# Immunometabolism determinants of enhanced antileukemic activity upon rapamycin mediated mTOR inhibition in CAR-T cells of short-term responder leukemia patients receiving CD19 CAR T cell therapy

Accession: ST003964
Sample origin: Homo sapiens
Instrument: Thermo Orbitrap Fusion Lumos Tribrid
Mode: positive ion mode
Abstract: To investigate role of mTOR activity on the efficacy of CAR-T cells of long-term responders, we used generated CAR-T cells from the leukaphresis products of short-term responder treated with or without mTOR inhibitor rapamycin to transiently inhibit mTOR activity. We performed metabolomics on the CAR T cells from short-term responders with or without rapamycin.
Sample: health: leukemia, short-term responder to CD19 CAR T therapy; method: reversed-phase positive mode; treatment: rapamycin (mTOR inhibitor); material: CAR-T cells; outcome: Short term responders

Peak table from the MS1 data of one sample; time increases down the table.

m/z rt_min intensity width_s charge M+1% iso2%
341.232 13.17 3.8e5 18 - - -
568.333 13.17 3.3e5 12 - - -
511.290 13.17 3.1e5 23 - - -
285.206 13.18 9.6e5 22 - - -
485.236 13.19 4.1e5 107 - - -
469.278 13.19 3.1e5 18 - - -
431.206 13.19 2.8e5 3 - - -
449.349 13.21 6.2e5 3 - - -
768.537 13.21 5.5e5 2 - - -
407.205 13.21 3.9e5 88 - - -
531.278 13.21 3.8e5 85 - - -
525.267 13.21 3.4e5 37 - - -
221.190 13.21 3.4e5 6 - - -
386.254 13.21 3.0e5 9 - - -
408.259 13.21 2.9e5 4 - - -
432.238 13.22 6.6e5 4 - - -
589.283 13.22 3.5e5 17 - - -
550.322 13.22 3.5e5 23 - - -
471.258 13.22 3.1e5 67 - - -
255.195 13.23 2.0e6 6 1 16 -
437.194 13.23 9.2e5 4 - - -
379.211 13.23 4.4e5 90 - - -
165.983 13.23 3.7e5 87 - - -
527.284 13.23 2.9e5 41 - - -
333.167 13.24 9.8e5 4 - - -
276.193 13.24 7.2e5 4 - - -
331.002 13.24 6.8e5 6 - - -
171.138 13.24 6.8e5 5 - - -
237.112 13.24 6.0e5 6 - - -
597.325 13.24 4.7e5 92 - - -
571.309 13.24 4.3e5 111 - - -
272.222 13.24 3.5e5 7 - - -
300.254 13.24 3.0e5 7 - - -
393.189 13.24 3.0e5 12 - - -
475.252 13.24 2.8e5 14 - - -
555.277 13.25 5.5e5 77 - - -
191.179 13.25 3.9e5 5 - - -
437.254 13.25 3.8e5 95 - - -
219.174 13.25 3.7e5 15 - - -
543.314 13.25 3.6e5 59 - - -
495.296 13.25 3.3e5 19 - - -
671.361 13.25 3.0e5 28 - - -
267.122 13.27 1.0e6 6 - - -
481.241 13.27 5.5e5 161 - - -
363.216 13.27 4.1e5 35 - - -
379.173 13.27 3.8e5 52 - - -
153.055 13.27 3.7e5 64 - - -
251.000 13.27 3.3e5 4 - - -
484.259 13.27 3.0e5 6 - - -
502.293 13.27 2.9e5 4 - - -
269.211 13.28 1.3e6 7 - - -
414.285 13.28 4.1e5 4 - - -
397.258 13.28 3.8e5 6 - - -
153.127 13.28 2.9e5 13 - - -
526.287 13.29 2.9e5 8 - - -
297.133 13.30 1.0e6 22 - - -
216.138 13.31 3.5e5 3 - - -
343.211 13.31 3.3e5 97 - - -
320.171 13.31 2.9e5 6 - - -
616.463 13.32 1.0e6 6 1 34 -
453.188 13.32 5.0e5 6 - - -
431.206 13.32 4.9e5 7 - - -
393.226 13.32 3.9e5 78 - - -
374.254 13.32 3.5e5 35 - - -
346.259 13.32 2.9e5 11 - - -
344.207 13.32 2.8e5 10 - - -
422.275 13.32 2.7e5 10 - - -
183.174 13.33 3.2e5 6 - - -
195.993 13.33 2.7e5 15 - - -
457.204 13.34 4.1e5 38 - - -
183.138 13.35 3.4e5 47 - - -
305.173 13.36 6.4e5 4 - - -
300.217 13.36 4.5e5 4 - - -
283.190 13.37 1.5e6 6 1 19 -
452.249 13.37 9.0e5 10 - - -
687.355 13.37 2.8e5 5 - - -
448.165 13.38 1.4e6 4 - - -
423.274 13.38 3.2e5 7 - - -
332.171 13.38 3.1e5 11 - - -
422.239 13.38 2.7e5 4 - - -
328.248 13.40 5.0e5 21 - - -
229.144 13.40 2.9e5 12 - - -
555.314 13.41 4.3e5 98 - - -
467.225 13.41 3.8e5 98 - - -
808.583 13.41 3.8e5 9 - - -
353.269 13.41 2.9e5 7 - - -
463.268 13.41 2.8e5 8 - - -
515.246 13.42 5.5e5 135 - - -
300.181 13.42 3.5e5 18 - - -
581.331 13.42 3.3e5 53 - - -
333.204 13.42 3.3e5 18 - - -
332.331 13.43 7.2e5 4 - - -
402.358 13.43 4.8e5 4 - - -
337.200 13.43 4.5e5 94 - - -
325.237 13.43 3.4e5 7 - - -
292.176 13.43 3.1e5 12 - - -
395.168 13.43 2.8e5 42 - - -
378.249 13.44 3.4e5 62 - - -
525.267 13.44 2.9e5 4 - - -
145.101 13.44 2.7e5 6 - - -
135.080 13.45 1.7e6 6 - - -
337.235 13.45 1.4e6 7 - - -
295.117 13.45 6.8e5 9 - - -
573.325 13.45 3.1e5 13 - - -
585.288 13.45 2.6e5 6 - - -
453.167 13.46 1.6e6 4 1 29 -
846.441 13.46 6.1e5 2 - - -
397.201 13.46 5.7e5 4 - - -
465.246 13.46 5.5e5 97 - - -
823.378 13.46 5.0e5 2 - - -
818.423 13.46 4.6e5 3 - - -
107.086 13.46 3.5e5 57 - - -
279.121 13.46 3.4e5 20 - - -
614.447 13.46 3.0e5 4 - - -
527.246 13.46 2.8e5 9 - - -
363.178 13.46 2.8e5 9 - - -
101.509 13.46 2.7e5 5 - - -
462.306 13.46 2.7e5 25 - - -
280.235 13.46 2.7e5 4 - - -
243.195 13.47 4.1e5 51 - - -
479.262 13.48 3.8e5 76 - - -
295.191 13.49 1.4e6 9 1 17 -
464.285 13.49 4.0e5 35 - - -
284.331 13.49 3.7e5 4 - - -
388.269 13.49 3.3e5 15 - - -
400.342 13.49 3.0e5 4 - - -
330.191 13.49 2.7e5 11 - - -
313.238 13.50 1.3e6 22 - - -
235.133 13.50 8.0e5 11 - - -
330.264 13.50 6.5e5 23 - - -
111.522 13.50 4.6e5 8 - - -
177.091 13.50 3.3e5 12 - - -
346.186 13.50 3.0e5 11 - - -
267.232 13.51 6.9e5 11 - - -
321.168 13.51 3.2e5 12 - - -
511.289 13.52 2.8e5 2 - - -
475.252 13.52 2.7e5 12 - - -
336.223 13.52 2.7e5 6 - - -
191.143 13.53 7.2e5 5 - - -
573.288 13.53 6.1e5 89 - - -
249.221 13.53 4.0e5 7 - - -
613.319 13.53 3.9e5 83 - - -
231.211 13.53 3.7e5 4 - - -
314.241 13.53 3.4e5 3 - - -
474.306 13.53 3.3e5 13 - - -
557.293 13.54 7.3e5 68 - - -
256.227 13.54 6.3e5 6 - - -
379.247 13.54 4.3e5 51 - - -
307.226 13.54 4.2e5 25 - - -
349.237 13.54 3.1e5 7 - - -
279.195 13.55 5.0e5 79 - - -
534.255 13.55 4.7e5 3 - - -
310.201 13.55 4.4e5 4 - - -
329.232 13.55 3.0e5 3 - - -
244.155 13.55 3.0e5 10 - - -
225.185 13.55 2.9e5 28 - - -
256.154 13.55 2.7e5 10 - - -
376.196 13.56 3.1e5 7 - - -
689.373 13.56 2.8e5 10 - - -
213.185 13.56 2.7e5 10 - - -
293.211 13.57 5.6e5 93 - - -
448.291 13.57 3.3e5 43 - - -
449.253 13.57 2.9e5 26 - - -
172.170 13.58 5.0e5 5 - - -
629.314 13.58 3.2e5 7 - - -
369.152 13.58 3.0e5 21 - - -
290.196 13.58 2.9e5 9 - - -
229.144 13.58 2.8e5 14 - - -
221.190 13.60 3.6e5 9 - - -
100.013 13.60 2.8e5 3 - - -
320.171 13.60 2.7e5 11 - - -
467.262 13.61 7.8e5 70 - - -
355.070 13.61 6.0e5 10 - - -
615.335 13.61 5.2e5 74 - - -
315.180 13.61 3.0e5 40 - - -
263.200 13.61 2.9e5 7 - - -
507.294 13.61 2.8e5 5 - - -
417.210 13.61 2.8e5 4 - - -
363.217 13.61 2.7e5 3 - - -
444.296 13.61 2.7e5 12 - - -
326.378 13.61 5.7e5 4 - - -
391.247 13.61 5.3e5 36 - - -
509.273 13.61 3.7e5 28 - - -
386.290 13.61 3.3e5 17 - - -
344.206 13.61 3.1e5 4 - - -
219.175 13.61 2.9e5 7 - - -
674.505 13.62 1.1e6 6 1 46 -
191.180 13.62 6.1e5 7 - - -
323.221 13.62 4.0e5 63 - - -
145.101 13.62 2.9e5 7 - - -
386.187 13.62 2.9e5 8 - - -
330.227 13.62 2.8e5 9 - - -
151.148 13.63 3.5e5 12 - - -
537.304 13.63 3.2e5 29 - - -
363.252 13.63 3.1e5 7 - - -
333.205 13.63 2.8e5 12 - - -
633.139 13.64 3.7e5 3 - - -
405.263 13.64 3.6e5 11 - - -
345.131 13.64 3.0e5 9 - - -
543.314 13.64 2.8e5 18 - - -
